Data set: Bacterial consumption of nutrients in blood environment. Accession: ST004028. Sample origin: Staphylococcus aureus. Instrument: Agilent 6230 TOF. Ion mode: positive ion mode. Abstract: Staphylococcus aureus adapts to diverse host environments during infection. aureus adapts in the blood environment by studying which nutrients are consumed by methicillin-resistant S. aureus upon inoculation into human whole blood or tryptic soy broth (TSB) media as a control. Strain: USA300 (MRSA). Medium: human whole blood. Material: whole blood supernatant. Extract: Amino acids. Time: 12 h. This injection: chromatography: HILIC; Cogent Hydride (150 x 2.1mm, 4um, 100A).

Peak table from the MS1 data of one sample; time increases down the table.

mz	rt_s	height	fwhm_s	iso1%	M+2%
362.980	1026	6.8e3	12	-	-
118.530	1028	3.0e4	330	-	-
200.050	1028	1.1e4	11	-	-
311.154	1028	9.2e3	9	-	-
399.247	1028	7.9e3	89	-	-
146.999	1028	7.2e3	11	-	-
127.069	1030	2.8e4	8	-	-
223.096	1030	1.6e4	20	-	-
76.039	1030	1.6e4	7	-	-
327.075	1030	1.1e4	81	-	-
302.969	1030	8.9e3	51	-	-
199.124	1030	8.0e3	6	-	-
236.102	1030	7.7e3	7	-	-
212.099	1032	7.5e3	39	-	-
252.992	1033	7.5e3	34	-	-
339.348	1034	2.0e4	356	-	-
294.020	1034	6.8e3	5	-	-
224.104	1034	6.8e3	18	-	-
182.104	1036	2.4e4	62	-	-
305.112	1036	1.2e4	62	-	-
249.095	1036	1.2e4	9	-	-
293.042	1036	6.7e3	5	-	-
104.061	1037	7.7e3	15	-	-
362.975	1037	7.7e3	8	-	-
199.080	1038	8.8e3	17	-	-
232.103	1039	1.3e4	24	-	-
115.081	1040	1.3e4	24	-	-
311.155	1040	9.2e3	6	-	-
313.160	1041	6.8e3	31	-	-
76.039	1042	1.6e4	10	-	-
233.076	1042	1.4e4	12	-	-
249.098	1042	1.3e4	19	-	-
252.125	1042	1.0e4	68	-	-
276.086	1042	8.2e3	8	-	-
216.082	1042	8.1e3	38	-	-
276.992	1042	7.4e3	14	-	-
397.226	1043	2.5e4	340	-	-
293.112	1043	1.7e4	12	-	-
188.059	1043	1.6e4	51	-	-
277.103	1043	9.0e3	32	-	-
142.070	1044	9.7e3	40	-	-
209.183	1044	6.9e3	26	-	-
295.135	1045	1.1e4	21	-	-
195.097	1046	3.2e4	63	-	-
133.558	1046	7.0e3	87	-	-
294.018	1046	6.9e3	12	-	-
266.101	1046	6.7e3	13	-	-
127.031	1047	3.2e4	10	-	-
56.975	1047	9.6e3	77	-	-
178.119	1047	8.1e3	6	-	-
236.114	1047	8.0e3	9	-	-
233.073	1048	1.5e4	43	-	-
251.113	1048	1.5e4	10	-	-
268.125	1048	7.8e3	13	-	-
266.106	1048	7.2e3	33	-	-
273.077	1049	8.9e3	13	-	-
278.210	1050	1.8e4	27	-	-
360.326	1050	1.3e4	204	-	-
430.248	1050	1.2e4	444	-	-
281.127	1051	8.3e3	40	-	-
218.150	1051	6.9e3	14	-	-
205.053	1052	1.3e4	108	-	-
309.138	1052	8.1e3	24	-	-
200.051	1053	1.2e4	15	-	-
252.993	1053	6.9e3	9	-	-
283.285	1053	6.7e3	301	-	-
76.036	1054	1.7e4	24	-	-
279.097	1054	1.2e4	39	-	-
199.083	1054	8.8e3	12	-	-
112.552	1055	1.1e4	12	-	-
147.002	1055	7.1e3	47	-	-
228.095	1056	2.3e4	8	-	-
262.087	1056	1.1e4	14	-	-
203.060	1057	1.8e4	12	-	-
399.245	1057	7.5e3	63	-	-
578.391	1057	7.0e3	315	-	-
262.091	1058	1.3e4	40	-	-
130.535	1058	1.2e4	318	-	-
311.153	1058	1.0e4	12	-	-
192.080	1058	1.0e4	7	-	-
268.123	1058	7.8e3	8	-	-
249.099	1059	1.4e4	15	-	-
321.025	1059	7.3e3	22	-	-
273.081	1060	9.4e3	14	-	-
248.083	1061	1.3e4	24	-	-
232.106	1062	1.4e4	37	-	-
316.977	1062	7.3e3	31	-	-
352.956	1062	7.0e3	12	-	-
159.007	1063	1.6e4	27	-	-
276.084	1063	8.9e3	22	-	-
213.108	1064	1.6e4	47	-	-
84.995	1064	1.3e4	16	-	-
219.057	1064	8.2e3	46	-	-
254.108	1064	7.7e3	12	-	-
115.080	1066	1.3e4	23	-	-
175.028	1066	7.7e3	20	-	-
278.206	1068	1.6e4	9	-	-
278.211	1069	1.9e4	36	-	-
520.343	1069	6.9e3	39	-	-
204.028	1070	7.3e3	13	-	-
241.091	1071	3.4e4	30	-	-
170.080	1073	1.3e4	8	-	-
248.086	1073	1.2e4	9	-	-
112.552	1073	1.2e4	15	-	-
297.141	1073	7.4e3	8	-	-
192.077	1074	1.1e4	8	-	-
280.159	1074	7.5e3	13	-	-
675.677	1075	1.5e4	348	-	-
127.032	1076	3.3e4	25	-	-
276.086	1076	9.1e3	8	-	-
84.995	1077	1.3e4	13	-	-
302.974	1077	8.0e3	11	-	-
209.184	1077	7.6e3	27	-	-
316.988	1077	7.4e3	10	-	-
295.146	1078	1.6e4	21	-	-
223.206	1078	8.0e3	341	-	-
182.102	1079	2.3e4	8	-	-
322.185	1080	1.8e4	32	-	-
694.143	1080	1.1e4	352	-	-
291.099	1080	1.0e4	16	-	-
490.226	1080	7.1e3	47	-	-
144.119	1081	1.6e4	75	-	-
337.056	1081	1.1e4	19	-	-
413.226	1081	8.5e3	88	-	-
315.024	1081	8.2e3	6	-	-
233.076	1082	1.4e4	4	-	-
327.076	1082	1.1e4	42	-	-
270.110	1083	1.4e4	152	-	-
337.058	1085	9.9e3	8	-	-
192.081	1085	9.7e3	12	-	-
325.158	1085	7.3e3	21	-	-
221.111	1086	2.4e4	70	-	-
219.139	1087	7.0e3	14	-	-
205.053	1088	1.3e4	7	-	-
235.105	1088	1.2e4	11	-	-
310.204	1089	2.0e4	288	-	-
293.172	1089	1.2e4	143	-	-
216.084	1089	8.0e3	14	-	-
297.147	1089	7.4e3	6	-	-
241.092	1090	3.3e4	13	-	-
302.969	1092	8.2e3	20	-	-
277.106	1092	8.1e3	7	-	-
182.991	1093	2.0e4	313	-	-
281.131	1093	9.7e3	15	-	-
293.041	1093	6.8e3	14	-	-
279.101	1094	1.2e4	20	-	-
302.975	1094	8.3e3	8	-	-
248.083	1095	1.3e4	12	-	-
112.552	1095	1.1e4	13	-	-
224.106	1095	8.4e3	56	-	-
262.090	1096	1.2e4	9	-	-
273.081	1096	9.2e3	13	-	-
175.037	1096	8.8e3	9	-	-
127.047	1097	3.3e4	9	-	-
281.125	1097	9.5e3	5	-	-
327.147	1097	7.3e3	35	-	-
362.980	1097	6.8e3	62	-	-
84.995	1098	1.4e4	14	-	-
277.102	1098	1.0e4	26	-	-
266.109	1098	8.1e3	16	-	-
278.132	1098	7.5e3	6	-	-
165.008	1098	7.0e3	42	-	-
199.127	1099	9.1e3	69	-	-
176.041	1099	7.6e3	11	-	-
104.063	1099	6.9e3	7	-	-
241.112	1100	3.4e4	14	-	-
182.105	1100	2.5e4	21	-	-
310.201	1100	8.2e3	25	-	-
115.552	1100	6.8e3	105	-	-
115.047	1101	3.2e4	24	-	-
285.110	1101	1.2e4	62	-	-
154.072	1101	7.8e3	68	-	-
291.101	1103	1.2e4	170	-	-
192.084	1103	9.1e3	5	-	-
150.572	1103	8.5e3	429	-	-
189.062	1103	7.6e3	34	-	-
127.069	1104	3.2e4	8	-	-
213.108	1104	1.9e4	70	-	-
133.559	1104	7.1e3	52	-	-
200.007	1106	1.9e4	249	-	-
200.053	1106	1.3e4	26	-	-
315.025	1106	8.3e3	10	-	-
182.106	1107	2.5e4	7	-	-
302.974	1107	8.4e3	18	-	-
196.095	1108	1.8e4	411	-	-
104.061	1108	6.9e3	10	-	-
241.043	1109	2.6e4	62	-	-
329.157	1109	7.3e3	34	-	-
235.100	1110	1.4e4	43	-	-
192.077	1110	1.1e4	8	-	-
268.125	1110	1.0e4	63	-	-
321.026	1110	8.2e3	39	-	-
270.120	1110	8.0e3	7	-	-
147.006	1110	6.6e3	11	-	-
127.046	1111	3.6e4	27	-	-
188.062	1111	1.6e4	15	-	-
281.130	1111	1.1e4	25	-	-
216.086	1111	8.0e3	18	-	-
175.031	1111	7.9e3	13	-	-
76.037	1112	1.8e4	120	-	-
287.092	1112	1.6e4	225	-	-
115.080	1112	1.4e4	15	-	-
279.111	1112	1.2e4	8	-	-
178.124	1112	1.1e4	95	-	-
115.045	1113	3.1e4	15	-	-
262.093	1113	1.3e4	29	-	-
84.995	1113	1.3e4	4	-	-
112.554	1114	1.3e4	112	-	-
277.104	1116	1.0e4	11	-	-
280.147	1116	8.0e3	26	-	-
316.977	1116	7.7e3	60	-	-
248.086	1117	1.5e4	42	-	-
307.126	1117	1.2e4	10	-	-
182.108	1118	2.6e4	7	-	-
159.009	1118	1.9e4	33	-	-
319.138	1118	9.2e3	45	-	-
352.956	1118	8.5e3	165	-	-
147.004	1118	7.1e3	39	-	-
315.025	1119	8.7e3	21	-	-
252.994	1119	7.6e3	9	-	-
189.061	1119	7.0e3	10	-	-
127.032	1120	3.6e4	12	-	-
249.104	1120	2.0e4	58	-	-
256.114	1120	6.9e3	19	-	-
228.097	1121	2.6e4	9	-	-
192.080	1121	1.1e4	7	-	-
232.106	1122	1.6e4	69	-	-
154.072	1122	8.6e3	37	-	-
127.068	1123	3.2e4	12	-	-
115.080	1123	1.3e4	7	-	-
273.078	1123	9.8e3	12	-	-
189.065	1123	6.9e3	10	-	-
278.140	1124	1.0e4	9	-	-
314.003	1124	9.7e3	8	-	-
216.083	1124	9.0e3	6	-	-
323.154	1124	6.8e3	6	-	-
345.018	1124	6.8e3	25	-	-
266.108	1125	8.6e3	37	-	-
115.044	1127	3.0e4	7	-	-
254.112	1128	1.0e4	29	-	-
104.064	1128	7.1e3	9	-	-
362.982	1128	6.8e3	22	-	-
276.089	1129	9.8e3	44	-	-
224.106	1129	8.2e3	41	-	-
161.132	1130	2.3e4	364	-	-
149.580	1130	1.4e4	103	-	-
272.099	1130	1.1e4	51	-	-
204.125	1130	1.0e4	271	-	-
115.048	1131	3.2e4	29	-	-
182.105	1131	2.5e4	28	-	-
313.999	1131	1.2e4	184	-	-
236.114	1131	1.1e4	8	-	-
232.152	1131	8.6e3	5	-	-
269.120	1132	4.1e4	48	-	-
307.121	1132	1.4e4	145	-	-
305.116	1132	1.3e4	181	-	-
172.090	1132	1.0e4	91	-	-
270.117	1132	8.0e3	33	-	-
322.182	1132	7.9e3	37	-	-
369.065	1132	7.4e3	116	-	-
329.161	1132	6.9e3	10	-	-
199.086	1133	1.1e4	49	-	-
327.145	1133	8.4e3	24	-	-
235.099	1134	1.6e4	51	-	-
279.113	1134	1.3e4	10	-	-
277.108	1134	1.0e4	13	-	-
178.126	1134	8.3e3	4	-	-
302.970	1134	7.8e3	14	-	-
281.127	1135	1.2e4	21	-	-
56.975	1136	1.0e4	65	-	-
276.092	1136	8.8e3	14	-	-
77.508	1136	7.0e3	272	-	-
277.105	1137	9.8e3	6	-	-
212.103	1137	9.5e3	54	-	-
241.112	1138	3.3e4	40	-	-
236.108	1138	9.8e3	9	-	-
264.109	1138	7.0e3	20	-	-
337.055	1139	1.2e4	165	-	-
189.062	1139	8.1e3	28	-	-
164.577	1140	2.7e4	444	-	-
172.031	1140	1.2e4	61	-	-
192.080	1140	1.0e4	15	-	-
153.074	1140	9.8e3	353	-	-
329.153	1140	6.8e3	10	-	-
303.093	1142	1.6e4	288	-	-
142.070	1142	1.1e4	116	-	-
229.054	1143	1.8e4	324	-	-
369.069	1143	6.7e3	13	-	-
170.077	1144	1.5e4	147	-	-
307.126	1144	1.4e4	43	-	-
219.057	1144	8.5e3	107	-	-
154.073	1144	7.3e3	29	-	-
315.023	1145	8.5e3	10	-	-
216.088	1145	8.1e3	9	-	-
147.003	1145	7.6e3	9	-	-
277.108	1146	1.1e4	26	-	-
327.147	1146	8.6e3	7	-	-
321.030	1146	8.0e3	40	-	-
200.056	1147	1.2e4	10	-	-
240.124	1147	9.8e3	38	-	-
132.081	1149	3.6e4	196	-	-
256.115	1149	7.5e3	8	-	-
279.110	1150	1.3e4	40	-	-
281.134	1150	1.1e4	13	-	-
216.084	1150	8.4e3	9	-	-
323.152	1150	7.8e3	29	-	-
115.046	1151	3.3e4	93	-	-
249.107	1151	2.2e4	62	-	-
223.101	1151	2.0e4	206	-	-
205.058	1151	1.6e4	82	-	-
224.103	1151	9.2e3	12	-	-
108.106	1151	9.0e3	173	-	-
296.156	1151	8.5e3	66	-	-
329.158	1151	7.2e3	17	-	-
315.033	1152	1.0e4	9	-	-
232.151	1152	8.1e3	7	-	-
104.062	1152	7.9e3	26	-	-
278.136	1153	9.8e3	14	-	-
280.145	1153	8.6e3	6	-	-
272.966	1154	7.9e3	114	-	-
223.100	1155	1.9e4	11	-	-
151.074	1157	3.8e4	483	-	-
233.077	1157	1.5e4	22	-	-
199.086	1157	1.1e4	41	-	-
276.090	1158	9.2e3	31	-	-
315.026	1158	8.7e3	5	-	-
165.011	1158	6.9e3	14	-	-
266.109	1159	8.1e3	13	-	-
92.067	1160	1.3e4	120	-	-
224.107	1161	7.9e3	17	-	-
272.968	1161	7.5e3	51	-	-
290.127	1162	6.8e3	14	-	-
263.089	1163	2.0e4	158	-	-
280.149	1163	9.4e3	12	-	-
216.082	1163	7.9e3	5	-	-
293.119	1164	2.0e4	82	-	-
316.977	1164	8.0e3	9	-	-
150.123	1166	7.0e3	12	-	-
256.114	1166	6.8e3	11	-	-
272.101	1167	1.0e4	42	-	-
189.064	1167	7.7e3	25	-	-
285.116	1168	1.4e4	123	-	-
278.133	1168	1.0e4	11	-	-
248.088	1169	1.4e4	22	-	-
200.054	1169	1.3e4	8	-	-
273.082	1169	1.0e4	8	-	-
279.113	1170	1.3e4	5	-	-
327.145	1170	1.0e4	21	-	-
264.110	1170	7.6e3	6	-	-
316.989	1170	7.5e3	6	-	-
121.554	1170	7.1e3	15	-	-
280.151	1171	9.1e3	26	-	-
270.120	1171	9.0e3	27	-	-
302.975	1171	8.8e3	40	-	-
175.030	1171	8.0e3	7	-	-
204.027	1171	7.2e3	7	-	-
232.105	1172	1.7e4	9	-	-
84.995	1172	1.3e4	27	-	-
325.157	1172	7.8e3	63	-	-
362.979	1172	6.7e3	14	-	-
277.112	1173	1.1e4	9	-	-
172.090	1174	1.0e4	33	-	-
178.123	1174	9.6e3	26	-	-
394.996	1174	9.3e3	7	-	-
240.122	1175	9.5e3	12	-	-
329.154	1175	7.6e3	8	-	-
328.971	1175	7.1e3	8	-	-
307.124	1176	1.4e4	11	-	-
278.138	1177	1.0e4	27	-	-
277.108	1177	9.9e3	14	-	-
315.027	1177	9.0e3	11	-	-
127.032	1178	3.8e4	56	-	-
113.048	1178	1.0e4	120	-	-
266.109	1178	8.5e3	15	-	-
213.109	1180	1.8e4	100	-	-
158.084	1180	1.4e4	395	-	-
290.122	1180	7.0e3	23	-	-
159.009	1181	1.6e4	13	-	-
278.140	1181	1.1e4	20	-	-
176.138	1181	7.1e3	88	-	-
222.112	1182	2.1e4	245	-	-
327.076	1182	9.0e3	17	-	-
133.559	1182	7.2e3	130	-	-
147.002	1182	7.1e3	42	-	-
232.108	1183	1.7e4	9	-	-
178.122	1183	1.0e4	7	-	-
273.084	1183	9.9e3	11	-	-
224.109	1183	8.4e3	17	-	-
270.118	1184	7.9e3	10	-	-
175.047	1184	7.3e3	8	-	-
254.115	1185	9.3e3	9	-	-
316.977	1186	8.3e3	56	-	-
135.106	1187	3.3e4	467	-	-
224.105	1188	7.4e3	14	-	-
235.101	1189	1.4e4	19	-	-
204.028	1189	7.2e3	19	-	-
279.117	1190	1.4e4	26	-	-
199.087	1190	1.1e4	16	-	-
315.029	1190	9.1e3	7	-	-
182.106	1191	2.7e4	84	-	-
